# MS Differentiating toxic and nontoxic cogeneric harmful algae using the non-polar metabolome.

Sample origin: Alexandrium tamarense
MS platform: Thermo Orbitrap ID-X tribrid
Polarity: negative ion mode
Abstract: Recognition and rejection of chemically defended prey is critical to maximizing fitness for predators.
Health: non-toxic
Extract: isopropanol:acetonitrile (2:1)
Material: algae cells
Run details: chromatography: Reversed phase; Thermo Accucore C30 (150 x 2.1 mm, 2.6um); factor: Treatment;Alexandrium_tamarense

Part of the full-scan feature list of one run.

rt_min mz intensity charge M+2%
1.82 861.464 1.4e5 - -
1.82 458.124 1.2e5 - -
1.82 170.833 9.1e4 - -
1.83 571.288 1.1e5 - -
1.83 505.011 9.4e4 - -
1.83 741.260 9.3e4 - -
1.83 173.926 9.2e4 - -
1.83 230.987 9.0e4 - -
1.83 1039.513 8.9e4 1 -
1.83 733.029 8.4e4 - -
1.83 668.957 7.8e4 - -
1.84 507.274 4.6e5 1 -
1.84 671.200 1.4e5 1 -
1.84 868.473 8.6e4 1 -
1.84 569.022 8.0e4 - -
1.84 473.005 7.4e4 - -
1.84 663.426 7.4e4 - -
1.85 502.074 3.5e5 1 106
1.85 701.210 1.1e5 1 -
1.85 756.433 1.1e5 - -
1.85 231.932 9.8e4 - -
1.85 973.426 8.5e4 - -
1.85 829.049 7.2e4 - -
1.86 898.971 1.8e5 1 -
1.86 861.434 1.1e5 - -
1.87 159.975 1.8e5 - -
1.87 784.994 1.1e5 - -
1.87 441.265 8.8e4 - -
1.87 423.236 8.6e4 - -
1.87 362.237 8.3e4 - -
1.88 725.379 2.2e5 1 -
1.88 861.465 1.7e5 - -
1.88 733.381 1.7e5 1 -
1.88 418.263 1.5e5 - -
1.88 862.414 1.1e5 - -
1.88 758.514 1.0e5 - -
1.88 416.338 8.1e4 - -
1.88 823.543 8.0e4 - -
1.88 295.228 7.5e4 - -
1.89 826.460 4.1e5 1 -
1.89 519.274 1.2e5 - -
1.89 849.420 1.2e5 1 -
1.89 645.220 9.9e4 - -
1.89 673.338 8.3e4 - -
1.89 303.200 8.3e4 - -
1.90 863.426 3.0e5 1 -
1.90 824.447 2.7e5 1 -
1.90 419.302 1.4e5 - -
1.90 711.487 1.1e5 - -
1.90 965.387 1.0e5 - -
1.90 695.368 9.8e4 - -
1.90 587.268 9.7e4 - -
1.90 713.503 8.4e4 - -
1.90 723.305 8.2e4 - -
1.91 1263.360 1.6e5 1 61
1.91 672.192 1.2e5 - -
1.91 1665.957 1.2e5 - -
1.91 599.299 8.2e4 - -
1.91 879.421 7.5e4 - -
1.91 629.225 3.1e5 1 -
1.91 962.490 1.6e5 1 -
1.91 869.548 1.5e5 1 -
1.91 541.279 1.4e5 - -
1.91 935.465 1.4e5 1 -
1.91 889.442 1.3e5 - -
1.91 903.530 9.4e4 - -
1.92 1247.365 2.2e5 1 71
1.92 659.155 2.0e5 1 51
1.92 757.511 2.0e5 - -
1.92 835.416 1.9e5 1 -
1.92 367.231 1.6e5 - -
1.92 891.457 1.5e5 1 -
1.92 717.396 1.5e5 1 46
1.92 299.099 1.3e5 - -
1.92 897.443 1.0e5 - -
1.92 985.551 9.1e4 1 -
1.92 876.448 8.2e4 - -
1.93 783.162 3.2e5 1 -
1.93 1293.371 3.0e5 1 60
1.93 264.161 1.3e5 - -
1.93 1043.499 1.0e5 1 -
1.93 439.286 9.7e4 - -
1.93 1335.586 9.4e4 - -
1.93 966.386 8.9e4 - -
1.94 343.227 3.1e5 1 -
1.94 819.421 2.1e5 1 -
1.94 455.244 2.0e5 1 -
1.94 353.215 1.2e5 - -
1.94 425.270 1.1e5 - -
1.94 681.419 1.1e5 - -
1.94 383.223 1.0e5 - -
1.94 831.454 1.0e5 - -
1.95 373.111 4.3e5 1 -
1.95 536.345 3.3e5 1 -
1.95 969.556 3.2e5 1 -
1.95 399.218 3.0e5 1 -
1.95 851.447 2.2e5 1 -
1.95 402.114 1.7e5 - -
1.95 349.205 9.2e4 - -
1.95 928.485 8.6e4 - -
